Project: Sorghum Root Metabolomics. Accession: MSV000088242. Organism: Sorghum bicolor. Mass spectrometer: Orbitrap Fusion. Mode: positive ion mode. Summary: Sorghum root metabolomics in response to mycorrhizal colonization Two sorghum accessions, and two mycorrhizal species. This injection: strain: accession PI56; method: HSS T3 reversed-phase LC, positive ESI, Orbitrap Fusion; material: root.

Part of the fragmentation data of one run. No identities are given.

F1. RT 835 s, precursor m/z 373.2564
83.000:3 174.791:3 238.736:4 268.264:7 269.266:10 270.269:25 373.256:100

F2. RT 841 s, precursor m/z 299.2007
89.392:5 145.101:37 173.513:19 282.279:100 299.201:15

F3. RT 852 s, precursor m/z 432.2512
175.015:19 231.078:9 275.068:17 331.130:100 387.196:5

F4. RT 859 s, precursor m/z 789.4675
147.193:5 263.818:4 371.109:5 414.215:100 455.181:5 553.819:4 716.486:5 775.988:4

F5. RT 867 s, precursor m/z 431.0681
91.057:34 143.012:4 172.893:4 257.299:5 287.215:5 344.976:100

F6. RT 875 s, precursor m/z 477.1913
136.164:3 156.799:2 253.040:4 306.089:4 307.097:6 320.105:3 431.185:13 449.197:9 459.181:14 477.191:100

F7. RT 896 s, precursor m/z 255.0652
173.477:5 173.497:12 173.515:22 173.529:4 255.065:100

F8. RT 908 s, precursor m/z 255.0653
84.901:4 124.073:4 180.061:4 255.065:100

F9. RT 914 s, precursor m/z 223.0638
113.679:13 125.498:12 135.719:13 173.508:100 199.252:13

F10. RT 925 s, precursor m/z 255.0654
95.085:4 97.065:4 153.947:4 255.065:100

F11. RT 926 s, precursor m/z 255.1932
81.070:73 83.085:100 93.069:81 95.085:90 97.064:69 97.101:56 107.085:76 121.101:73 135.117:62 150.813:33 155.119:36 227.069:42

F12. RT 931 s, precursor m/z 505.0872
91.057:16 149.044:9 167.055:18 400.984:21 402.965:9 418.995:100

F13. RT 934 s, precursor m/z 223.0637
139.095:17 173.507:100

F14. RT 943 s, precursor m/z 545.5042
123.116:37 146.862:5 294.143:6 406.368:26 472.415:100 545.505:29

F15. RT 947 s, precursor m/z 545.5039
81.916:4 123.116:38 334.088:4 406.368:22 472.415:100 545.505:28

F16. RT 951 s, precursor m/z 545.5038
81.070:4 123.116:38 406.368:26 472.415:100 545.505:29

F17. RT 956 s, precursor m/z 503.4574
123.116:21 364.321:27 402.371:4 430.368:100 503.458:25

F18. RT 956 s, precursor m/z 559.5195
101.861:3 123.116:23 420.384:26 486.431:69 559.518:100

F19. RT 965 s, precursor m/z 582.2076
165.827:5 281.295:16 282.279:100 299.305:15 531.056:5

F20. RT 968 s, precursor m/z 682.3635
191.229:4 337.023:20 393.086:36 405.338:5 469.117:13 525.181:62 581.243:100

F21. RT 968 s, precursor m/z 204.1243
90.947:23 95.060:5 108.958:5 113.963:77 121.028:21 121.038:5 131.974:34 149.023:100

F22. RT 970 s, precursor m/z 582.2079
281.294:30 282.279:100 288.261:6 299.305:16 337.023:10

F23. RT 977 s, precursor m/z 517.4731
81.070:4 123.116:48 378.337:17 444.384:100 517.473:35

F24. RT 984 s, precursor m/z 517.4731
123.116:38 378.336:28 416.390:4 444.384:100 517.472:30

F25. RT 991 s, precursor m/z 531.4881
123.116:34 392.353:24 458.400:100 531.488:33

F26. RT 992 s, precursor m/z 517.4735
123.116:59 163.158:4 378.336:24 444.384:100 517.472:29

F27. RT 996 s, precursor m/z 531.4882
83.098:5 121.935:4 123.116:37 295.826:4 392.352:29 458.399:100 531.488:27

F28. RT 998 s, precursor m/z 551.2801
104.991:5 120.987:5 160.981:20 171.966:4 196.861:3 221.003:5 251.050:5 273.739:4 295.037:4 301.211:24 491.261:11 533.269:28 551.280:100

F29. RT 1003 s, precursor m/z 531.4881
123.116:28 392.351:29 430.410:4 458.400:100 458.474:5 531.488:35

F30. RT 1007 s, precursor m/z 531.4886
107.969:4 123.116:41 297.064:5 316.889:5 392.352:24 458.400:100 531.488:51

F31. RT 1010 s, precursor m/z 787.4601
113.925:4 184.073:11 367.710:5 517.711:5 540.075:4 604.356:5 787.460:100
